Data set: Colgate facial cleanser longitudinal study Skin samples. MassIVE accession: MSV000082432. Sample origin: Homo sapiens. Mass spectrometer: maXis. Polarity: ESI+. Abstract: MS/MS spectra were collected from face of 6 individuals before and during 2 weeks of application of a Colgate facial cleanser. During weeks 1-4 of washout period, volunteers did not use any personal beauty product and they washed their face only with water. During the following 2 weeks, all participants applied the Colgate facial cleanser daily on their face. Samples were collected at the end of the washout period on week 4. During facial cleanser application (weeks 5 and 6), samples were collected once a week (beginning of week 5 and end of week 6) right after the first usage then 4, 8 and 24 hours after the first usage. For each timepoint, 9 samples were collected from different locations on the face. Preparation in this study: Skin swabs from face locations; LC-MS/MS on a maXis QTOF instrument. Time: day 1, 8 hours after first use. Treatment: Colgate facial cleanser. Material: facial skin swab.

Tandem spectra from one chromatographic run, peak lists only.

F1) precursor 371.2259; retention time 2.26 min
89.0460|5%, 89.0613|13%, 90.0623|5%, 103.0388|4%, 125.0476|4%, 133.0860|53%, 147.0651|6%, 177.1084|51%, 185.0758|4%, 207.0761|4%, 220.0932|7%, 221.1019|8%, 221.1320|7%, 249.1096|5%, 253.1188|4%, 269.1548|4%, 283.1740|13%, 303.1361|5%, 314.1528|5%, 327.2022|12%, 355.1560|5%, 371.2225|100%

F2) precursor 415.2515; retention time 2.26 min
89.0616|16%, 133.0851|62%, 134.0874|7%, 175.1023|5%, 177.1149|33%, 200.9827|4%, 216.1030|3%, 221.1365|5%, 222.1502|3%, 237.1456|4%, 239.1503|5%, 265.1709|7%, 293.1108|5%, 308.1503|5%, 309.1990|6%, 327.2155|13%, 327.2718|3%, 371.2538|5%, 399.1813|3%, 413.2630|5%, 413.2996|4%, 415.2570|100%

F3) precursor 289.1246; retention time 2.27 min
143.1078|6%, 157.0805|4%, 185.0801|2%, 195.0689|5%, 199.9649|4%, 205.0319|3%, 206.1573|8%, 228.1637|6%, 243.0779|5%, 249.1125|11%, 276.9670|4%, 284.1093|6%, 287.1426|5%, 289.1272|100%

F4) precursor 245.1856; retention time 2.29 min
86.0997|15%, 87.1037|11%, 99.0457|11%, 127.0758|10%, 132.0943|6%, 157.0782|9%, 177.1210|2%, 191.0882|8%, 198.1196|16%, 211.1388|25%, 229.1406|14%, 229.1624|14%, 243.0479|10%, 243.1358|13%, 245.1825|100%

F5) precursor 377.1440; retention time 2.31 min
148.0555|4%, 185.0727|4%, 213.0248|4%, 223.1150|6%, 233.0694|4%, 241.0785|4%, 243.0607|5%, 247.0764|4%, 255.0377|6%, 263.1389|5%, 277.1187|4%, 315.1590|7%, 319.1484|17%, 320.1379|3%, 321.1338|4%, 331.2084|4%, 333.1824|4%, 353.1967|4%, 359.2194|3%, 371.1953|4%, 375.2093|5%, 377.1425|100%

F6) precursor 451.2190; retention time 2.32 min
131.0673|16%, 179.0679|12%, 181.0506|11%, 189.1580|19%, 211.0918|10%, 212.0920|14%, 230.0818|10%, 232.1230|10%, 239.1218|13%, 244.1219|15%, 251.1249|28%, 271.0589|14%, 300.1531|13%, 322.1352|14%, 352.2145|24%, 357.0875|14%, 359.2466|11%, 365.1325|11%, 391.1921|100%, 392.2046|29%, 393.2090|27%, 393.2194|31%

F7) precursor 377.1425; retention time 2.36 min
123.0416|2%, 146.0542|1%, 149.0618|2%, 152.0704|2%, 175.0745|2%, 200.0989|3%, 214.0881|2%, 215.1201|1%, 233.0889|2%, 234.1456|2%, 247.2399|2%, 261.1370|2%, 265.1099|2%, 299.0594|1%, 319.1393|14%, 320.1437|3%, 321.1147|2%, 335.0319|2%, 347.1413|1%, 361.1384|1%, 375.1568|3%, 377.1414|100%

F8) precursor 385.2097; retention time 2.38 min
103.0379|26%, 117.0913|6%, 131.0692|5%, 133.0862|50%, 135.1206|7%, 147.0559|8%, 149.0994|7%, 165.0795|7%, 175.0915|6%, 177.1063|14%, 191.0884|13%, 207.1380|11%, 213.1557|5%, 221.1393|13%, 235.1152|18%, 237.1277|5%, 265.1688|8%, 327.1986|8%, 367.2176|6%, 371.1841|16%, 371.2266|100%, 383.1919|5%

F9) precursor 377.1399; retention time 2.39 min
150.0728|84%, 158.0813|44%, 159.0929|83%, 159.1181|88%, 171.1013|47%, 175.0275|42%, 175.1154|80%, 180.0805|53%, 184.0701|44%, 187.1043|51%, 203.1100|54%, 209.0788|52%, 223.0807|46%, 224.1094|52%, 239.1391|67%, 250.0964|53%, 263.1315|59%, 274.9922|100%, 297.0805|43%, 319.1307|89%, 320.1415|49%, 375.0991|52%

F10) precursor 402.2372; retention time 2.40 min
89.0627|16%, 103.0398|19%, 131.0718|7%, 133.0858|8%, 142.0171|6%, 147.0709|5%, 177.1163|21%, 181.0560|8%, 192.0942|4%, 196.1360|4%, 239.1557|4%, 264.1475|4%, 279.1400|7%, 323.1442|5%, 356.2048|6%, 367.2004|22%, 368.2031|5%, 368.2314|7%, 385.2047|100%, 386.2132|12%, 400.2257|5%, 402.2326|56%

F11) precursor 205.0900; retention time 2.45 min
145.0128|10%, 161.0614|15%, 164.0753|16%, 169.0867|12%, 169.1131|17%, 183.0799|28%, 189.0398|11%, 205.0912|100%

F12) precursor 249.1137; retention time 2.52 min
86.0955|16%, 161.0704|5%, 162.1135|17%, 171.0899|10%, 173.1376|20%, 187.0734|16%, 189.0606|9%, 189.1018|14%, 203.0689|15%, 207.0532|24%, 216.0696|13%, 227.0938|14%, 231.1137|8%, 232.0828|12%, 232.1296|12%, 232.2070|14%, 249.1102|100%
